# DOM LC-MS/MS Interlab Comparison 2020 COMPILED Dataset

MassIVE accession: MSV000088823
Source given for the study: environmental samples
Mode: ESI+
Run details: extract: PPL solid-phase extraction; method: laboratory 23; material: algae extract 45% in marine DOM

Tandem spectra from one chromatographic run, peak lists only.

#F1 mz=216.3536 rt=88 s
158.004	7
158.929	16
174.968	10
176.934	4
176.939	4
176.970	5
186.924	9
190.945	5
192.979	100
193.979	12
194.945	4
194.974	14
194.976	14
204.935	3
208.956	8
210.989	11
212.985	3

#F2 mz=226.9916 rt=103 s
151.380	7
158.965	100
202.070	2
215.458	12

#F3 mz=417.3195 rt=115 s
163.061	100
164.064	8
176.969	3
191.002	3
191.033	7
255.109	72
256.112	19
258.112	10
265.039	5
319.071	8
325.115	2

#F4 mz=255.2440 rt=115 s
163.061	100
176.970	9
253.149	28

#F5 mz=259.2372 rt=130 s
170.082	4
184.085	5
202.181	9
211.109	5
212.080	6
213.088	10
223.109	17
241.120	6
244.107	100
245.110	10

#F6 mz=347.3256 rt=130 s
174.075	6
184.085	6
185.093	4
223.109	18
244.107	6
245.110	5
260.134	100
261.137	5
270.123	4
288.133	10
314.113	8
317.136	8
324.167	6
331.152	4
332.123	8
344.770	6

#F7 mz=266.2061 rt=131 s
175.061	11
223.109	10
260.134	100
261.137	5

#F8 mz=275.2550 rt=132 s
176.970	4
227.104	4
260.102	9
260.134	4
266.161	100

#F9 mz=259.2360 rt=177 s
170.082	4
184.085	5
202.181	7
211.109	4
212.080	8
213.088	12
223.109	18
241.120	6
244.107	100
245.110	10

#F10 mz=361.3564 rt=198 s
176.969	52
206.140	84
257.249	100

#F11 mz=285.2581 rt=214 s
204.088	49
239.140	32
252.112	34
254.117	35
257.249	29
270.123	100

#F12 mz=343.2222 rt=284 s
176.969	15
188.093	23
200.093	12
204.088	20
218.104	25
220.119	17
233.115	18
247.130	17
257.249	12
262.130	13
283.054	46
292.141	18
321.168	54
335.183	12
338.183	100

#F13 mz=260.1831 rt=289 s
152.072	16
154.087	13
160.098	33
176.969	6
178.051	5
180.067	12
182.082	36
184.098	7
186.077	17
196.098	8
200.093	16
210.077	19
212.093	14
214.109	100
215.112	13
224.093	27
235.083	5
242.104	14

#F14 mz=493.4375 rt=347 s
168.067	9
186.077	23
204.088	100
205.091	9
290.125	13
353.184	6

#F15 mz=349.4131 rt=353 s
176.970	28
283.131	51
331.131	100
331.167	24
333.110	25
333.147	29
347.162	28

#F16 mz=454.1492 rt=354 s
176.970	5
204.088	18
349.142	7
350.198	8
422.168	7
441.054	100
452.170	5
452.206	7

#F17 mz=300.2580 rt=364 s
176.970	4
177.113	59
178.117	5
187.109	6
195.124	9
239.150	8
283.177	100
284.180	12
298.167	6
298.203	7

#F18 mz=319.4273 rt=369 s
176.093	4
176.969	4
195.078	4
227.104	5
230.155	4
241.120	21
255.099	17
258.150	3
261.146	34
269.115	29
270.118	4
276.161	4
287.125	5
293.151	5
301.141	100
302.145	16
303.136	4
309.146	4
317.152	6
317.173	10

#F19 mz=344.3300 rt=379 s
176.093	2
177.113	30
178.117	4
185.166	2
221.140	13
239.150	10
283.177	7
309.193	3
315.136	2
327.203	100
328.207	15
339.157	2
342.193	2

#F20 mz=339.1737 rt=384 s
179.071	86
180.075	7
196.098	100
197.101	11
262.109	3
305.115	2
307.131	4
319.131	2
320.115	2
321.110	2
321.146	3
322.130	12
322.142	5
323.126	3
323.134	2
324.110	2
337.141	10
337.178	8

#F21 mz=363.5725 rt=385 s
176.969	7
182.107	9
196.098	100
331.131	42
332.134	7
333.146	6
337.141	8
338.198	20
339.157	98
339.193	7
339.201	6
345.147	7
347.126	9
347.162	7
361.141	7
361.178	9

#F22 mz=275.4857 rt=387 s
162.077	3
170.119	5
179.108	2
197.130	3
198.114	56
199.117	5
212.129	4
243.135	7
245.094	2
257.151	8
258.135	100
259.138	12

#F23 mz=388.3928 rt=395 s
177.113	32
178.117	4
221.140	9
265.166	5
283.177	7
327.203	5
353.219	2
371.230	100
372.233	18
386.183	2

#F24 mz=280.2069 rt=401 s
176.969	10
188.058	84
206.068	8
220.084	100
221.088	9
247.109	40
248.079	32
248.093	12
250.109	9
262.109	12
262.145	9
278.140	22
278.160	8
278.177	25
278.213	12

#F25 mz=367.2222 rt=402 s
176.969	9
248.079	11
280.106	15
281.151	8
282.172	19
333.110	9
333.146	10
335.126	17
337.141	9
347.162	9
348.109	8
348.146	9
349.141	21
350.125	13
350.162	8
351.157	10
352.141	12
365.136	24
365.173	100
365.209	17
365.217	11
367.225	15

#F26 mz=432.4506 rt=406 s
177.113	18
178.117	2
221.140	10
265.166	4
267.145	2
283.177	2
309.193	5
327.203	6
371.230	4
397.246	2
415.256	100
416.260	19
417.262	2

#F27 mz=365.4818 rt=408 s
176.969	25
196.098	57
249.125	32
331.130	29
333.110	66
333.146	31
335.126	45
347.126	38
347.162	42
348.146	32
349.141	53
350.125	33
350.162	24
363.157	100
363.194	52
363.201	32

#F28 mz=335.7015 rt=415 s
182.119	12
303.099	11
303.136	100
304.139	16
305.115	18
305.151	16
317.115	12
318.135	11
319.131	19
319.167	14
320.115	20
320.151	14
334.130	24
334.167	44

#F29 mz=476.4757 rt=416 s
153.095	6
177.113	14
221.140	7
265.166	5
275.162	3
283.177	2
309.193	3
353.219	3
371.230	4
372.288	6
380.184	2
380.209	2
398.147	2
415.256	3
424.199	2
459.283	100
460.286	24
461.289	3

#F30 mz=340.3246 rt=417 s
161.126	4
170.131	3
209.166	5
227.177	4
321.146	2
322.130	2
322.251	100
323.254	18
338.162	4
338.198	7
338.235	2

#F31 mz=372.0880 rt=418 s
161.125	16
162.077	11
176.969	8
185.166	14
186.144	17
209.166	13
213.161	13
221.140	9
259.203	32
322.246	18
322.251	100
338.125	9
340.141	9
340.261	27
341.265	10
342.193	14
353.125	8
354.120	10
370.152	12
370.188	20
370.199	10
370.225	12

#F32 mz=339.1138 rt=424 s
175.113	13
203.108	95
207.139	18
235.134	49
280.156	27
305.115	26
306.099	13
307.131	27
308.115	13
309.110	13
309.146	14
319.131	13
320.115	19
321.146	18
322.130	23
322.167	31
323.114	13
324.170	100
325.173	18
337.141	50
337.178	89
337.222	19

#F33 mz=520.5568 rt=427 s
177.113	9
221.140	6
260.168	3
265.166	4
275.162	3
309.193	4
395.148	3
411.179	4
414.178	4
414.215	3
415.256	3
423.179	7
424.199	4
426.142	3
437.195	4
439.163	3
440.194	3
454.174	3
503.309	100
504.313	24
505.314	4
518.216	3

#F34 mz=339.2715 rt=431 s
175.113	24
203.108	99
207.139	25
235.134	46
280.156	35
290.140	21
292.120	22
305.115	36
305.151	26
306.099	21
307.131	55
320.115	27
320.151	19
321.135	21
321.146	43
322.130	41
322.167	65
323.114	20
337.141	85
337.178	100
337.184	20
337.222	32

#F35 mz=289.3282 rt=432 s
184.134	4
212.129	44
213.133	5
257.151	10
271.167	4
272.151	100
273.154	14

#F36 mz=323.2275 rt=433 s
170.082	6
176.093	41
176.970	5
182.082	6
212.129	79
274.109	5
289.178	100
290.104	5
291.136	17
292.120	6
293.115	12
306.099	6
306.135	8
307.119	6
307.131	8
308.115	5
321.146	20
321.183	13
321.191	8

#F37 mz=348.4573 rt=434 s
174.110	32
176.093	65
217.054	94
233.166	36
257.151	32
265.064	31
289.178	41
293.115	29
319.130	47
324.169	44
331.131	30
332.151	28
333.146	47
346.167	34
346.203	100
346.240	29

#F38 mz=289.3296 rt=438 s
183.103	3
184.134	3
197.130	5
211.145	13
212.129	40
213.133	5
239.140	3
257.151	13
271.167	22
272.151	100
273.125	3
273.154	14
287.141	3

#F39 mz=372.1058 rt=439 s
161.082	47
177.113	23
205.108	10
211.145	19
212.129	56
215.140	10
243.135	15
249.135	25
267.145	10
271.167	23
273.154	14
290.181	13
321.099	7
337.130	9
338.126	8
340.177	10
355.198	100
356.202	17
370.152	10
370.188	15
370.225	19
370.272	7

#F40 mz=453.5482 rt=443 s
151.116	53
224.152	5
227.175	8
322.251	36
323.254	6
435.336	100
436.339	26

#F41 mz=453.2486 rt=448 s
176.093	55
392.209	35
394.152	43
396.168	40
397.199	40
399.168	57
408.216	49
412.200	36
419.136	47
419.184	49
421.152	39
423.168	40
424.163	35
426.178	58
435.179	41
435.336	65
437.147	46
437.158	40
439.174	38
451.174	74
451.210	100
451.248	36

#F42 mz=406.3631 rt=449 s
162.077	29
203.113	16
219.150	32
247.146	24
359.115	18
373.130	18
373.141	20
374.174	17
377.137	28
387.157	17
389.125	20
389.137	28
389.173	33
390.120	21
390.157	21
391.141	30
391.152	48
393.168	16
404.173	32
404.183	30
404.209	68
404.245	100

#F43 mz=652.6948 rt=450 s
176.969	11
323.162	40
404.209	13
406.188	10
406.225	35
407.220	10
408.167	10
408.241	21
635.388	100
636.392	30

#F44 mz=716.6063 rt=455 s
180.103	100
246.114	2
323.162	7
410.147	2
411.168	3
425.158	2
684.276	18
685.279	5

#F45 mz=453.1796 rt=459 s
176.093	68
395.136	36
397.152	46
399.168	31
410.147	43
410.220	34
419.137	42
419.147	36
419.184	41
423.131	46
425.183	37
428.158	44
428.194	33
435.131	37
435.336	41
436.163	37
437.147	58
441.142	47
441.178	38
442.174	33
451.174	70
451.210	100

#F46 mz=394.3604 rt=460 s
312.219	27
347.115	8
361.130	11
361.141	9
363.121	11
363.157	9
365.136	11
375.157	9
376.141	10
376.217	100
377.125	14
377.137	10
377.173	9
377.221	17
378.120	10
378.157	14
379.141	16
379.152	15
392.136	8
392.172	18
392.209	37
392.245	24

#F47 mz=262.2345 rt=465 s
172.134	5
173.108	10
199.088	4
202.062	15
216.114	9
217.098	80
218.102	10
220.073	100
221.076	10
234.125	50
235.128	5
244.109	5
260.166	2
260.202	2

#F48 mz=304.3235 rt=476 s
152.078	4
182.119	100
183.122	11

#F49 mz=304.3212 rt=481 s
176.969	6
182.119	100
183.122	9
269.115	11
274.109	6
287.126	12
302.213	14

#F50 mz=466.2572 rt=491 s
180.103	15
269.115	100
287.126	24
399.167	14
411.168	15
413.183	14
423.168	26
423.178	16
425.147	26
433.152	20
437.147	17
439.163	18
441.142	21
448.211	48
449.147	20
449.183	17
449.195	15
450.179	16
451.163	22
464.194	18
464.230	23
464.267	24

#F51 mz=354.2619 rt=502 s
155.108	5
175.113	4
177.097	11
202.124	4
203.108	20
207.139	5
226.109	4
230.119	7
233.119	3
234.150	4
235.134	14
245.119	3
262.145	28
263.149	5
290.140	6
294.172	100
295.175	17
308.188	8
322.167	20
323.170	4
352.214	3
352.250	6

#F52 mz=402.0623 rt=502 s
229.156	11
257.151	18
258.154	3
259.203	5
263.149	5
294.172	100
295.175	8
308.187	6
323.114	3
351.109	3
353.125	3
354.230	9
365.125	5
365.161	4
367.141	6
368.136	4
369.120	5
383.136	6
383.172	4
385.151	3
400.162	4
400.250	28

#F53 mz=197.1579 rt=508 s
151.113	5
161.097	41
162.100	5
164.072	7
165.056	4
176.969	4
178.051	5
179.108	100
180.111	11

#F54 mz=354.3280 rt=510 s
201.148	33
203.108	42
262.145	70
275.093	33
289.109	31
294.172	100
305.104	32
307.119	39
320.115	30
321.135	36
321.146	41
322.130	43
323.114	35
324.110	34
335.151	32
336.146	34
337.130	51
338.125	31
339.146	31
352.177	38
352.214	46
352.250	30

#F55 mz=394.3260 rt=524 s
297.255	55
301.109	47
319.119	52
333.135	46
345.135	48
347.115	69
347.151	72
359.151	48
361.130	84
363.146	53
364.141	62
365.125	61
375.146	71
376.214	100
377.125	81
377.162	97
378.157	67
379.141	97
379.177	52
392.173	56
392.222	95
392.246	50

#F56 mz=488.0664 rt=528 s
249.135	48
399.167	32
421.152	42
423.168	100
424.163	33
425.184	58
429.178	39
437.147	38
437.183	46
439.163	98
440.194	35
451.162	48
453.142	34
453.178	33
454.174	65
455.158	74
457.174	34
468.190	45
469.173	91
471.189	42
474.200	33
486.200	47

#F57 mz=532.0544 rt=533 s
249.135	41
411.168	56
413.183	49
421.152	42
424.199	40
428.158	38
435.168	37
437.147	77
437.195	37
438.179	49
440.194	41
440.252	72
442.174	60
449.184	48
451.163	98
453.142	59
457.173	53
469.173	90
481.174	100
486.200	41
497.204	42
513.200	38

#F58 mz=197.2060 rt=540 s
151.113	3
161.097	31
162.100	4
179.108	100
180.111	11

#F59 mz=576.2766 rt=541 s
161.097	21
162.100	6
176.969	3
179.108	19
192.110	4
197.118	100
525.162	3
539.178	4
557.190	3
574.270	3
576.285	4

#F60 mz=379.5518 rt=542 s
197.118	100
303.125	24
317.140	19
329.140	16
331.119	21
333.135	16
335.151	19
343.156	15
345.135	23
347.115	19
347.151	17
348.146	18
349.130	20
349.141	24
350.125	20
361.130	23
361.167	21
363.146	43
363.182	16
364.141	17
365.161	16
377.246	20

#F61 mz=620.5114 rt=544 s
206.786	36
409.189	33
423.204	31
424.199	45
428.230	32
430.174	32
430.210	55
437.183	39
438.179	67
440.194	37
441.142	68
455.194	66
460.185	35
465.179	67
471.189	33
472.184	37
472.221	36
485.205	37
497.169	100
499.184	58
510.200	55
512.216	47

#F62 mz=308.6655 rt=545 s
154.112	40
176.970	42
201.092	47
231.103	43
233.119	43
249.114	44
277.156	44
278.104	46
290.213	100
291.124	55
293.140	39

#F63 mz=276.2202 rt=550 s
176.970	2
183.103	3
199.088	5
202.062	18
216.114	14
219.103	2
231.114	80
232.118	12
234.089	100
235.092	12
244.109	12
248.141	47
249.144	7
